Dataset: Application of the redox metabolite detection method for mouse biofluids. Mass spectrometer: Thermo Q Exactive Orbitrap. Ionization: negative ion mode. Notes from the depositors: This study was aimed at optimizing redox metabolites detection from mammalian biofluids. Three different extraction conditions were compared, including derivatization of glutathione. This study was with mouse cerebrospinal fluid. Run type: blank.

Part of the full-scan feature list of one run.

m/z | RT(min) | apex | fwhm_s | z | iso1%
114.020 | 5.56 | 2.4e4 | 75 | - | -
165.997 | 5.56 | 2.3e4 | 36 | - | -
96.009 | 5.56 | 2.1e4 | 17 | - | -
225.150 | 5.56 | 1.8e4 | 11 | - | -
78.967 | 5.56 | 1.7e4 | 20 | - | -
490.412 | 5.56 | 1.7e4 | 6 | - | -
132.929 | 5.56 | 1.6e4 | 20 | - | -
191.129 | 5.56 | 1.6e4 | 9 | - | -
132.868 | 5.56 | 1.6e4 | 20 | - | -
313.078 | 5.56 | 1.4e4 | 5 | - | -
163.040 | 5.56 | 1.4e4 | 21 | - | -
119.035 | 5.56 | 1.4e4 | 9 | - | -
234.150 | 5.56 | 1.2e4 | 14 | - | -
227.129 | 5.59 | 1.9e4 | 7 | - | -
246.930 | 5.59 | 1.4e4 | 5 | - | -
241.181 | 5.59 | 1.3e4 | 5 | - | -
127.051 | 5.59 | 1.3e4 | 17 | - | -
163.077 | 5.61 | 2.7e4 | 128 | - | -
268.924 | 5.61 | 1.8e4 | 5 | - | -
280.207 | 5.61 | 1.8e4 | 26 | - | -
292.192 | 5.61 | 1.6e4 | 9 | - | -
167.108 | 5.61 | 1.2e4 | 6 | - | -
173.082 | 5.64 | 2.8e4 | 41 | - | -
123.056 | 5.64 | 2.1e4 | 44 | - | -
102.064 | 5.64 | 2.1e4 | 9 | - | -
173.046 | 5.64 | 2.0e4 | 21 | - | -
128.997 | 5.64 | 1.5e4 | 27 | - | -
159.030 | 5.64 | 1.2e4 | 8 | - | -
88.048 | 5.64 | 1.2e4 | 15 | - | -
125.024 | 5.66 | 1.9e4 | 27 | - | -
236.096 | 5.66 | 1.8e4 | 18 | - | -
213.150 | 5.66 | 1.7e4 | 17 | - | -
235.954 | 5.66 | 1.7e4 | 27 | - | -
156.955 | 5.66 | 1.4e4 | 6 | - | -
241.056 | 5.66 | 1.4e4 | 5 | - | -
97.030 | 5.66 | 1.4e4 | 9 | - | -
174.955 | 5.66 | 1.3e4 | 8 | - | -
341.115 | 5.66 | 1.2e4 | 15 | - | -
80.012 | 5.66 | 1.2e4 | 9 | - | -
327.190 | 5.66 | 1.2e4 | 9 | - | -
221.182 | 5.69 | 2.6e4 | 8 | - | -
197.958 | 5.69 | 1.8e4 | 47 | - | -
267.144 | 5.69 | 1.7e4 | 8 | - | -
145.014 | 5.69 | 1.7e4 | 9 | - | -
223.076 | 5.69 | 1.6e4 | 9 | - | -
251.096 | 5.69 | 1.6e4 | 19 | - | -
250.152 | 5.69 | 1.5e4 | 12 | - | -
227.165 | 5.69 | 1.2e4 | 6 | - | -
165.056 | 5.69 | 1.1e4 | 6 | - | -
84.991 | 5.71 | 1.5e4 | 6 | - | -
89.061 | 5.71 | 1.5e4 | 15 | - | -
299.914 | 5.71 | 1.5e4 | 6 | - | -
74.994 | 5.74 | 2.1e4 | 11 | - | -
166.066 | 5.74 | 1.8e4 | 23 | - | -
241.181 | 5.74 | 1.2e4 | 14 | - | -
94.984 | 5.76 | 2.8e4 | 6 | - | -
213.143 | 5.76 | 2.4e4 | 68 | - | -
94.977 | 5.76 | 2.4e4 | 6 | - | -
192.103 | 5.76 | 2.0e4 | 12 | - | -
94.030 | 5.76 | 1.8e4 | 12 | - | -
253.145 | 5.76 | 1.5e4 | 6 | - | -
201.077 | 5.79 | 1.8e4 | 30 | - | -
221.082 | 5.79 | 1.5e4 | 10 | - | -
242.176 | 5.79 | 1.2e4 | 10 | - | -
240.205 | 5.79 | 1.1e4 | 6 | - | -
206.047 | 5.81 | 1.9e4 | 26 | - | -
140.966 | 5.81 | 1.5e4 | 6 | - | -
247.170 | 5.81 | 1.3e4 | 8 | - | -
139.015 | 5.81 | 1.2e4 | 8 | - | -
153.092 | 5.84 | 2.7e4 | 48 | - | -
113.097 | 5.84 | 1.9e4 | 68 | - | -
295.264 | 5.84 | 1.5e4 | 8 | - | -
170.997 | 5.86 | 1.4e4 | 8 | - | -
240.059 | 5.86 | 1.3e4 | 12 | - | -
221.155 | 5.89 | 2.1e4 | 15 | - | -
75.045 | 5.89 | 1.9e4 | 12 | - | -
145.014 | 5.89 | 1.8e4 | 18 | - | -
224.028 | 5.89 | 1.8e4 | 6 | - | -
397.227 | 5.89 | 1.7e4 | 11 | - | -
259.921 | 5.89 | 1.7e4 | 8 | - | -
182.964 | 5.89 | 1.6e4 | 9 | - | -
336.869 | 5.89 | 1.5e4 | 6 | - | -
307.264 | 5.89 | 1.4e4 | 9 | - | -
381.374 | 5.89 | 1.3e4 | 8 | - | -
180.067 | 5.89 | 1.3e4 | 8 | - | -
279.907 | 5.89 | 1.2e4 | 12 | - | -
94.977 | 5.91 | 2.7e4 | 15 | - | -
144.975 | 5.91 | 2.5e4 | 24 | - | -
139.077 | 5.91 | 2.5e4 | 29 | - | -
267.144 | 5.91 | 2.3e4 | 8 | - | -
141.056 | 5.91 | 2.2e4 | 57 | - | -
105.936 | 5.91 | 2.1e4 | 23 | - | -
96.970 | 5.91 | 2.0e4 | 15 | - | -
94.038 | 5.91 | 2.0e4 | 11 | - | -
236.174 | 5.91 | 1.7e4 | 10 | - | -
152.044 | 5.91 | 1.7e4 | 23 | - | -
149.995 | 5.91 | 1.6e4 | 21 | - | -
137.987 | 5.91 | 1.6e4 | 8 | - | -
126.020 | 5.91 | 1.6e4 | 8 | - | -
188.093 | 5.91 | 1.5e4 | 21 | - | -
